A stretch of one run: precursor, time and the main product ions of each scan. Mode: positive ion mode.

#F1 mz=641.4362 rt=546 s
strong (>30%): 641.4354
weak (<5%): 171.0190

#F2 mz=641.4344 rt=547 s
strong (>30%): 641.4358

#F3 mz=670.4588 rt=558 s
strong (>30%): 670.4567
medium (5-30%): 667.4086 668.4097
weak (<5%): 184.0759

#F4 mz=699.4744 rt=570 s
strong (>30%): 699.4785
weak (<5%): 117.0925 184.0706

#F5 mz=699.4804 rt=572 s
strong (>30%): 699.4760
weak (<5%): 117.0907 184.0708 389.2526

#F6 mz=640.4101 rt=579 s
strong (>30%): 640.4086
medium (5-30%): 617.4102 617.9128

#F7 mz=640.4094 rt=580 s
strong (>30%): 640.4087
medium (5-30%): 283.2602 617.4057 617.9114

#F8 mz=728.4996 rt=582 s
strong (>30%): 728.5004
medium (5-30%): 184.0719
weak (<5%): 725.4552

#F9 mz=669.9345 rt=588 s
strong (>30%): 669.9337
medium (5-30%): 646.4374 646.9371 667.4084 668.4070
weak (<5%): 622.0374

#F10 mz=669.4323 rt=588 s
strong (>30%): 669.4311
medium (5-30%): 646.4282 667.4088
weak (<5%): 140.0678 283.2578

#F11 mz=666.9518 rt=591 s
strong (>30%): 622.0335 646.9198

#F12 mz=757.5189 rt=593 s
strong (>30%): 184.0736 757.5214
medium (5-30%): 755.4491
weak (<5%): 185.0771

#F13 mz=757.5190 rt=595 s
strong (>30%): 757.5200
medium (5-30%): 184.0729
weak (<5%): 389.2511 447.2847 621.4131 680.4692 755.4551

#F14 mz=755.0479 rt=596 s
strong (>30%): 184.0720 389.2460
medium (5-30%): 117.0910 284.8227 505.3413 621.4182 679.4568

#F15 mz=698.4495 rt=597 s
strong (>30%): 698.4489
medium (5-30%): 337.2740 675.4467 675.9557

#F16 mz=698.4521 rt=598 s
strong (>30%): 698.4520
medium (5-30%): 675.4507
weak (<5%): 184.0750 266.1428 599.4979 675.9452 676.4438

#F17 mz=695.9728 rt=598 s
strong (>30%): 87.0435 311.2968 675.4466 675.9481 676.9637

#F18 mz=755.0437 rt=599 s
strong (>30%): 184.0748 361.2751
medium (5-30%): 175.1340

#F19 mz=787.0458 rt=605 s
strong (>30%): 184.0742 787.0414
medium (5-30%): 603.5347 604.5431 605.5537 606.5579
weak (<5%): 185.0780 785.5328

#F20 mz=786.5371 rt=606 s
strong (>30%): 786.5425
medium (5-30%): 184.0740 605.5526
weak (<5%): 117.0931 185.0810 284.8161 341.3052 447.2887 603.5347 604.5382 606.5508 621.4214 784.0427

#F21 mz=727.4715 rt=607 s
strong (>30%): 727.4728
medium (5-30%): 704.4584
weak (<5%): 184.0737 337.2734 339.2898 417.2434 704.9713

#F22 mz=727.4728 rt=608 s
strong (>30%): 727.4737
weak (<5%): 87.0439 184.0722 200.1198 203.1280 337.2719 339.2972 533.3271 591.3693 704.4682 704.9704 705.4713

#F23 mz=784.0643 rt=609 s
strong (>30%): 184.0721
medium (5-30%): 99.0828 117.0884 185.0752 186.1238 331.1941 563.3857 621.4175

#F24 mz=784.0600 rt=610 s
strong (>30%): 184.0734
medium (5-30%): 157.1223 447.2879 505.3397 603.5436
weak (<5%): 389.2504 621.4214

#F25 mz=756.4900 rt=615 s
strong (>30%): 756.4934
medium (5-30%): 184.0724

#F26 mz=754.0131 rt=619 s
strong (>30%): 184.0731 200.1209 361.2789 733.4974 733.9909 734.4836
medium (5-30%): 457.2806

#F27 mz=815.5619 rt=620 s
strong (>30%): 184.0738 815.5621
weak (<5%): 185.0751

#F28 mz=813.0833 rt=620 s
strong (>30%): 184.0738
weak (<5%): 186.1244

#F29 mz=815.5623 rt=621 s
strong (>30%): 184.0730 815.5614
weak (<5%): 185.0770

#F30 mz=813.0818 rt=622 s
strong (>30%): 184.0732
medium (5-30%): 185.0778
weak (<5%): 563.3692

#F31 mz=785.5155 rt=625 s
strong (>30%): 184.0729 785.5142
medium (5-30%): 603.5302
weak (<5%): 341.2994 417.2569 475.2875 604.5361 763.0184

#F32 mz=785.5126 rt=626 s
strong (>30%): 785.5146
medium (5-30%): 184.0736
weak (<5%): 87.0434 417.2375 475.2953 533.3323 591.3633 603.5316 605.5490 762.5054 763.0217

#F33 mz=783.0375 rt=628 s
strong (>30%): 87.0452 184.0760 533.3262 762.5111
medium (5-30%): 203.1292 475.2948 763.0242 763.5198

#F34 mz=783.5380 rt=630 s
strong (>30%): 184.0740 762.5121 763.0197
medium (5-30%): 533.3143 763.5265 781.2084

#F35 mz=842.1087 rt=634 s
strong (>30%): 175.1304 184.0751 215.1448 563.3761 621.4169
medium (5-30%): 117.0891 186.1270 233.1761 273.1892 302.2104 389.2542 505.3369 679.4688 737.4955

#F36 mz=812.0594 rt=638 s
strong (>30%): 184.0727
medium (5-30%): 87.0448 99.0826 157.1240 175.1327 200.1235 417.2432 475.2859 533.3268 591.3713 592.3790 649.4125 707.4515 792.0300 812.0598

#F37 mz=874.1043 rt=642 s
strong (>30%): 874.1034
medium (5-30%): 872.5923
weak (<5%): 157.1192 175.1310 186.1223 215.1470 331.2095 371.1617 447.2913 505.3362 680.4781 737.5027

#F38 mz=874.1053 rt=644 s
strong (>30%): 874.1044
medium (5-30%): 872.5919
weak (<5%): 389.2443 447.2885 505.3367 563.3803 621.4147 679.4630 796.5335 870.5901 871.6049

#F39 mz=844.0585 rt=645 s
strong (>30%): 844.0571
weak (<5%): 87.0444 184.0703 341.1901 417.2452 418.2466 475.2920 533.3250 820.5427 841.5858

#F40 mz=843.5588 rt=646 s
strong (>30%): 843.5566
weak (<5%): 87.0455 99.0810 145.0818 184.0731 200.1209 261.1743 359.2138 417.2488 475.2852 533.3306 591.3738 649.4131 707.4546 765.5065 821.0563 821.5746 823.5356 840.5282 841.5747

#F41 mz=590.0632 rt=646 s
strong (>30%): 588.0595 590.0660
medium (5-30%): 588.3932
weak (<5%): 203.1096 232.1377 559.0188 587.5532 587.7101 588.5576

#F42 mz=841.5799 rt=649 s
strong (>30%): 87.0444 157.1237 184.0753 203.1291 258.1667 417.2504 475.2786 533.3317 591.3746 649.4194 707.4527 820.5455 821.0427 841.5735

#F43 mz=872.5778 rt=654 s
strong (>30%): 872.5753
weak (<5%): 533.3351 649.4142 870.1022 870.6216

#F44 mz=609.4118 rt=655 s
strong (>30%): 609.4145
medium (5-30%): 261.1485 554.3660 607.4027 607.5214 607.7440

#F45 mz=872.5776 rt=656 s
strong (>30%): 872.5755
weak (<5%): 117.0923 200.1208 417.2500 475.2889 515.3251 533.3299 591.3763 649.4174 708.4775 765.4980 786.5281 823.5406 850.1011 870.5989

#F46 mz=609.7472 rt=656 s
strong (>30%): 609.7485
medium (5-30%): 607.4054 607.5255 607.7379
weak (<5%): 280.2633 282.2774 438.2832 505.3308 563.5518 608.0747

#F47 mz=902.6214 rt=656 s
strong (>30%): 902.6245
weak (<5%): 186.1234 215.1436 273.1859 447.3002 505.3371 506.3409 563.3807 575.5065 621.4161 622.4304 679.4589 737.5042 795.5357 873.0699

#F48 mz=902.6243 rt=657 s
strong (>30%): 902.6239
weak (<5%): 157.0999 186.1247 447.3029 563.3831 621.4225 795.5507

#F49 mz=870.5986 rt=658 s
strong (>30%): 87.0433 258.1612 261.1676 359.2046 475.2912 533.3384 591.3732 649.4117 650.4186 707.4603 708.4644 765.5014 785.5375 824.5419 850.5756
medium (5-30%): 117.0899 417.2492 592.3791

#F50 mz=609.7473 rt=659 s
strong (>30%): 609.7461
medium (5-30%): 607.5315 607.7460
weak (<5%): 351.2296 447.2918 467.3059 505.3367 563.3773 606.7146 607.4072 608.0789

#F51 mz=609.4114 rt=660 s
strong (>30%): 609.4146
weak (<5%): 310.3094 409.2765 447.2905 505.3422 607.3976 607.5293 607.7481

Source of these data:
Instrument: maXis
Run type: blank
Method: C18 RP-UHPLC, positive, maXis Impact
Data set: GFOP - Food - Plate7 cheese
Tags: Global FoodOmics Food cheese untargeted
Repository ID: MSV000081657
